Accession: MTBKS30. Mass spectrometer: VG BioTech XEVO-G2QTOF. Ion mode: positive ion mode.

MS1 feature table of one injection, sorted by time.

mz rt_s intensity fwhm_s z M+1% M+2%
455.271 421 1.6e2 5 - - -
169.980 421 1.3e2 6 - - -
417.245 422 5.8e2 4 - - -
436.247 422 2.3e2 7 - - -
958.565 422 1.7e2 3 - - -
471.273 423 5.6e2 6 1 24 -
454.276 423 2.6e2 4 - - -
399.230 423 2.1e2 3 - - -
128.950 423 1.6e2 5 - - -
418.247 424 3.0e2 1 - - -
141.984 424 1.8e2 3 - - -
110.020 424 3.2e2 4 - - -
171.989 424 1.4e2 1 - - -
533.209 424 1.4e2 4 - - -
511.256 424 2.6e2 2 - - -
530.303 424 1.3e2 4 1 51 -
199.167 425 1.8e2 1 - - -
488.296 425 3.4e2 1 - - -
502.276 425 2.0e2 1 - - -
149.933 425 1.3e2 3 - - -
546.286 425 2.7e2 1 - - -
186.983 425 1.7e2 6 - - -
265.162 425 1.6e2 2 - - -
130.007 425 3.6e2 2 - - -
169.977 425 3.0e2 4 - - -
437.270 425 2.1e2 3 - - -
467.238 425 2.0e2 3 - - -
111.519 425 2.0e2 2 - - -
514.310 425 1.9e2 4 - - -
183.136 425 1.3e2 3 - - -
190.957 426 1.7e2 5 - - -
139.984 426 1.6e2 2 - - -
112.518 426 1.5e2 6 - - -
487.286 426 1.4e2 2 - - -
449.235 426 4.0e2 4 1 23 -
142.123 426 2.0e2 3 - - -
186.954 426 1.8e2 1 - - -
495.261 426 1.8e2 2 - - -
185.154 426 1.3e2 18 - - -
139.987 426 2.2e2 9 - - -
130.967 426 1.9e2 3 - - -
511.247 426 1.6e2 2 - - -
493.240 426 2.0e2 2 - - -
433.244 426 1.3e2 5 - - -
249.170 427 1.6e2 4 - - -
529.276 427 1.4e2 6 - - -
529.258 427 2.3e2 3 1 51 -
284.047 427 1.5e2 3 - - -
293.193 427 1.3e2 3 - - -
978.566 428 2.8e2 6 - - -
978.545 428 1.3e2 6 - - -
284.611 428 1.2e2 4 - - -
187.098 428 2.4e2 3 - - -
1015.500 428 2.0e2 4 1 99 -
511.273 428 1.5e2 5 - - -
507.317 428 1.3e2 3 - - -
305.124 428 1.3e2 4 - - -
110.020 429 3.0e2 4 - - -
265.158 429 2.8e2 2 - - -
529.247 429 2.5e2 4 - - -
155.087 429 1.9e2 5 - - -
151.074 429 1.2e2 7 - - -
489.312 430 1.8e2 3 - - -
485.246 430 1.8e2 5 1 50 -
530.305 430 1.6e2 3 - - -
293.213 430 1.5e2 4 - - -
225.165 430 1.3e2 5 - - -
454.274 430 6.4e2 5 - - -
534.339 430 5.6e2 5 1 40 -
184.985 430 2.9e2 8 - - -
130.005 430 2.8e2 10 - - -
283.164 430 2.7e2 6 - - -
485.254 430 1.9e2 4 - - -
417.254 430 1.3e2 9 - - -
190.954 430 1.2e2 6 - - -
555.340 430 1.2e2 2 - - -
488.301 431 6.8e2 3 - - -
171.101 431 4.6e2 6 - - -
509.234 431 3.4e2 4 - - -
167.141 431 1.8e2 4 - - -
265.162 431 3.0e2 4 - - -
163.039 433 1.8e2 6 - - -
974.564 433 1.4e2 5 - - -
142.121 433 2.2e2 4 - - -
186.958 433 1.6e2 12 - - -
149.932 433 1.5e2 3 - - -
182.987 433 1.3e2 11 - - -
149.135 433 1.2e2 6 - - -
281.151 434 4.9e2 6 - - -
153.128 434 2.2e2 5 - - -
487.285 435 6.9e2 7 - - -
976.463 435 6.0e2 4 - - -
295.206 435 2.8e2 7 - - -
483.239 435 1.6e2 7 - - -
491.240 435 1.5e2 4 - - -
281.158 435 1.3e2 7 - - -
976.485 435 4.5e2 3 - - -
90.505 435 2.5e2 4 - - -
184.991 435 1.3e2 5 - - -
438.267 436 3.5e2 4 - - -
455.289 436 2.8e2 5 - - -
490.313 436 1.9e2 4 - - -
130.051 436 1.4e2 10 - - -
508.215 437 4.4e2 2 - - -
112.517 438 1.8e2 2 - - -
455.278 438 3.4e2 2 - - -
156.988 438 1.2e2 6 - - -
419.255 438 2.1e2 5 - - -
228.271 439 3.6e2 4 - - -
490.324 439 1.9e2 4 - - -
171.144 439 1.5e2 4 - - -
223.989 439 1.5e2 3 - - -
451.241 439 5.7e2 2 - - -
228.267 439 3.6e2 4 - - -
110.020 439 2.8e2 6 - - -
433.223 439 1.4e2 3 - - -
158.002 441 5.4e2 48 - - -
142.121 441 1.8e2 11 - - -
153.132 441 1.5e2 3 - - -
186.954 441 1.7e2 7 - - -
253.219 441 1.4e2 4 - - -
251.203 441 1.3e2 3 - - -
184.987 441 3.0e2 5 - - -
283.166 441 1.8e2 4 - - -
487.274 441 1.4e2 2 - - -
130.007 441 3.1e2 3 - - -
230.248 441 1.8e2 5 - - -
186.979 441 1.5e2 3 - - -
467.241 441 1.4e2 1 - - -
139.989 442 2.9e2 9 - - -
128.950 442 1.9e2 2 - - -
500.243 442 1.5e2 3 - - -
499.233 442 6.3e2 4 - - -
451.250 442 2.1e2 4 - - -
509.237 442 1.4e2 1 - - -
284.614 442 3.8e2 1 - - -
537.178 442 1.9e2 3 - - -
225.166 442 1.6e2 4 - - -
154.990 442 1.7e2 2 - - -
147.930 442 1.6e2 6 - - -
156.992 442 1.6e2 3 - - -
113.101 442 1.6e2 6 - - -
153.126 443 2.4e2 3 - - -
142.125 443 1.4e2 3 - - -
158.958 443 2.8e2 2 - - -
90.504 443 2.6e2 2 - - -
169.086 443 1.9e2 6 - - -
1015.514 443 1.8e2 2 1 72 -
264.102 443 1.5e2 4 - - -
487.283 443 1.4e2 3 - - -
527.243 444 6.6e2 4 1 29 17
265.165 444 3.0e2 3 - - -
535.341 444 2.1e2 2 - - -
417.230 444 1.4e2 4 - - -
169.973 444 1.3e2 6 - - -
184.989 444 2.2e2 6 - - -
285.609 444 1.3e2 4 - - -
265.157 445 3.4e2 7 - - -
306.124 445 1.2e2 4 - - -
471.281 445 5.2e2 2 - - -
535.236 445 1.4e2 6 - - -
263.145 445 1.4e2 4 - - -
140.995 445 1.2e2 3 - - -
195.992 446 1.6e2 5 - - -
143.037 446 1.4e2 5 - - -
249.159 446 1.2e2 5 - - -
488.304 446 3.9e2 4 - - -
128.104 446 1.6e2 2 - - -
295.226 446 1.4e2 3 - - -
516.337 447 3.0e2 4 - - -
223.100 447 1.9e2 4 - - -
182.961 447 1.5e2 5 - - -
509.231 447 3.7e2 5 - - -
111.521 448 2.4e2 4 - - -
169.083 448 2.1e2 5 - - -
142.124 448 2.0e2 4 - - -
225.195 448 1.3e2 5 - - -
153.129 449 1.8e2 3 - - -
453.254 449 1.5e2 3 - - -
128.952 449 1.5e2 5 - - -
190.960 449 1.4e2 6 - - -
281.246 449 1.3e2 6 - - -
181.159 449 1.3e2 3 - - -
223.986 450 1.7e2 13 - - -
509.221 450 1.4e2 5 - - -
188.958 450 1.3e2 5 - - -
387.179 450 3.0e2 1 - - -
90.504 450 2.8e2 4 - - -
225.170 450 1.4e2 4 - - -
153.126 451 2.6e2 2 - - -
158.118 451 1.5e2 2 - - -
163.039 451 1.6e2 7 - - -
130.963 451 1.6e2 2 - - -
188.953 451 1.3e2 1 - - -
224.164 451 4.5e2 30 - - -
147.932 451 1.6e2 11 - - -
190.955 451 1.5e2 3 - - -
157.999 451 3.3e2 4 - - -
156.989 451 1.7e2 2 - - -
149.929 451 1.3e2 3 - - -
433.244 451 1.2e2 2 - - -
139.986 452 2.8e2 4 - - -
130.008 452 2.7e2 7 - - -
90.507 452 2.2e2 2 - - -
169.977 452 2.0e2 6 - - -
186.982 452 1.3e2 2 - - -
149.026 452 1.8e2 2 - - -
171.134 452 1.3e2 1 - - -
94.045 452 1.2e2 3 - - -
177.052 452 2.5e2 2 - - -
293.208 452 1.8e2 3 - - -
281.248 452 1.4e2 2 - - -
131.533 453 1.3e2 4 - - -
479.248 453 1.6e2 2 - - -
163.148 453 1.3e2 3 - - -
486.290 453 1.2e2 3 - - -
611.170 454 1.5e2 2 - - -
316.287 454 2.7e2 2 - - -
451.254 454 2.2e2 1 - - -
306.619 454 2.0e2 3 - - -
177.054 454 1.8e2 2 - - -
674.374 454 1.6e2 2 - - -
182.957 454 1.3e2 4 - - -
171.138 454 1.2e2 3 - - -
130.011 455 2.0e2 2 - - -
130.966 455 1.9e2 4 - - -
471.269 455 1.6e2 3 - - -
496.285 455 2.6e2 3 - - -
188.953 455 1.3e2 3 - - -
532.310 455 4.3e2 4 1 28 -
553.235 456 5.9e2 2 1 24 -
496.272 456 4.8e2 4 - - -
479.272 456 1.3e2 2 - - -
267.173 456 4.8e2 4 - - -
242.285 456 2.5e2 2 - - -
253.216 456 1.6e2 2 - - -
479.255 456 3.0e2 2 - - -
521.257 457 1.8e2 4 - - -
478.270 457 1.2e2 1 - - -
224.167 457 4.6e2 3 - - -
153.126 457 3.1e2 3 - - -
496.268 457 2.8e2 3 - - -
130.008 457 2.4e2 5 - - -
112.519 457 1.6e2 5 - - -
90.508 458 1.5e2 5 - - -
417.242 459 4.1e2 4 - - -
111.521 459 3.9e2 6 - - -
479.262 459 2.4e2 4 - - -
293.210 459 1.7e2 3 - - -
141.986 459 1.4e2 5 - - -
437.263 459 3.0e2 4 - - -
223.983 459 1.3e2 4 - - -
311.203 460 2.1e2 6 - - -
156.992 460 1.6e2 4 - - -
516.334 460 6.2e2 4 - - -
251.200 460 1.2e2 8 - - -
509.230 461 7.0e2 5 1 30 18
489.297 461 4.4e2 5 - - -
265.159 461 2.7e2 3 - - -
469.255 461 2.0e2 2 - - -
451.239 461 2.2e2 3 - - -
470.261 461 2.1e2 3 - - -
433.236 461 1.4e2 3 - - -
453.269 462 3.9e2 2 1 35 -
517.328 462 1.6e2 2 - - -
113.101 462 1.4e2 2 - - -
90.506 462 4.3e2 2 - - -
497.284 462 1.9e2 2 - - -
471.279 462 1.6e2 4 - - -
91.501 463 2.1e2 2 - - -
435.246 463 7.2e2 2 - - -
148.061 463 1.7e2 7 - - -
509.243 463 1.6e2 2 - - -
451.249 464 5.7e2 4 - - -
184.985 464 4.1e2 7 - - -
190.957 464 2.0e2 9 - - -
130.005 464 1.9e2 6 - - -
185.154 464 1.4e2 10 - - -
147.932 464 1.4e2 4 - - -
158.002 464 5.1e2 12 - - -
110.020 464 3.4e2 12 - - -
267.178 464 3.0e2 6 - - -
173.175 464 2.4e2 2 - - -
184.983 464 4.6e2 3 - - -
153.128 464 2.2e2 2 - - -
267.173 464 4.3e2 4 - - -
223.990 464 2.1e2 3 - - -
251.205 464 1.6e2 3 - - -
158.958 465 4.4e2 3 - - -
163.040 465 1.8e2 7 - - -
436.260 465 1.5e2 5 - - -
143.035 465 1.4e2 2 - - -
471.269 465 3.2e2 1 - - -
507.205 465 1.2e2 3 - - -
113.015 465 2.7e2 2 - - -
199.168 465 2.1e2 3 - - -
149.929 465 2.0e2 7 - - -
188.957 465 1.8e2 3 - - -
435.240 465 1.3e2 2 - - -
140.994 466 1.5e2 5 - - -
415.222 466 1.6e2 5 - - -
185.153 466 1.3e2 4 - - -
434.245 466 1.3e2 4 - - -
265.159 467 2.0e2 3 - - -
470.269 467 1.3e2 3 - - -
433.237 468 6.4e2 4 - - -
195.998 468 1.4e2 3 - - -
470.253 468 1.2e2 4 - - -
91.505 469 1.6e2 4 - - -
141.982 469 1.5e2 5 - - -
186.957 469 1.4e2 3 - - -
113.102 469 1.2e2 5 - - -
184.989 470 2.6e2 3 - - -
199.170 470 1.8e2 6 - - -
195.992 470 1.4e2 7 - - -
126.971 470 1.2e2 4 - - -
295.229 470 1.9e2 2 - - -
163.149 470 1.4e2 2 - - -
608.290 471 1.8e2 3 - - -
169.975 471 1.7e2 3 - - -
269.211 471 1.9e2 1 - - -
181.158 471 1.4e2 7 - - -
251.198 471 2.1e2 4 - - -
102.013 471 1.6e2 3 - - -
131.532 471 1.5e2 4 - - -
148.060 471 1.3e2 1 - - -
113.098 471 1.4e2 1 - - -
169.085 471 1.3e2 3 - - -
225.186 472 2.8e2 2 - - -
251.198 472 2.1e2 4 - - -
188.956 472 1.9e2 4 - - -
213.185 472 1.7e2 3 - - -
223.985 472 1.5e2 3 - - -
128.949 472 1.2e2 3 - - -
199.166 472 1.4e2 5 - - -
281.246 472 2.2e2 4 - - -
318.298 472 4.9e2 3 - - -
184.984 472 3.8e2 3 - - -
171.146 472 1.7e2 2 - - -
224.160 473 4.2e2 2 - - -
91.503 473 2.0e2 1 - - -
110.019 473 2.6e2 11 - - -
156.990 473 2.0e2 2 - - -
112.518 473 1.9e2 3 - - -
113.017 473 1.7e2 2 - - -
281.242 473 1.7e2 1 - - -
112.521 473 1.6e2 2 - - -
224.164 474 6.4e2 14 1 15 -
267.176 474 5.1e2 2 - - -
295.226 474 1.5e2 1 - - -
153.126 474 1.8e2 2 - - -
143.036 474 1.3e2 2 - - -
452.243 474 1.3e2 2 - - -
130.008 474 2.3e2 2 - - -
181.156 474 1.5e2 3 - - -
131.535 474 1.3e2 2 - - -
186.980 474 1.2e2 2 - - -
525.225 474 3.1e2 2 - - -
415.226 474 2.4e2 3 - - -
186.955 474 2.0e2 3 - - -
142.122 475 3.6e2 3 - - -
469.254 475 2.1e2 3 - - -
130.967 475 1.4e2 4 - - -
130.049 475 1.4e2 1 - - -
224.167 475 3.8e2 2 - - -
156.991 475 2.0e2 5 - - -
223.990 475 1.5e2 6 - - -
190.957 475 1.5e2 5 - - -
90.506 476 3.0e2 4 - - -
435.252 476 2.1e2 5 - - -
327.197 476 1.6e2 2 - - -
163.041 476 1.6e2 2 - - -
487.266 476 1.3e2 3 - - -
532.329 476 2.1e2 5 - - -
151.035 476 1.6e2 2 - - -
517.333 477 3.2e2 4 - - -
454.268 477 2.7e2 4 - - -
489.290 477 1.9e2 3 - - -
275.608 477 1.9e2 4 - - -
130.006 477 1.7e2 5 - - -
489.319 477 1.3e2 3 - - -
509.231 477 6.7e2 4 - - -
941.537 477 4.2e2 3 - - -
286.191 477 2.2e2 3 - - -
125.096 477 1.8e2 4 - - -
417.244 477 1.7e2 4 - - -
123.081 477 1.7e2 5 - - -
986.586 479 2.7e2 3 - - -
979.488 479 1.8e2 3 1 52 61
514.315 479 1.8e2 4 - - -
269.209 480 1.4e2 3 - - -
195.992 480 2.0e2 3 - - -
454.259 480 1.9e2 2 - - -
510.229 480 1.4e2 3 - - -
268.177 480 1.7e2 6 - - -
130.964 480 1.4e2 2 - - -
171.149 480 1.3e2 4 - - -
128.952 480 1.3e2 8 - - -
163.037 480 1.7e2 6 - - -
281.250 481 2.5e2 5 - - -
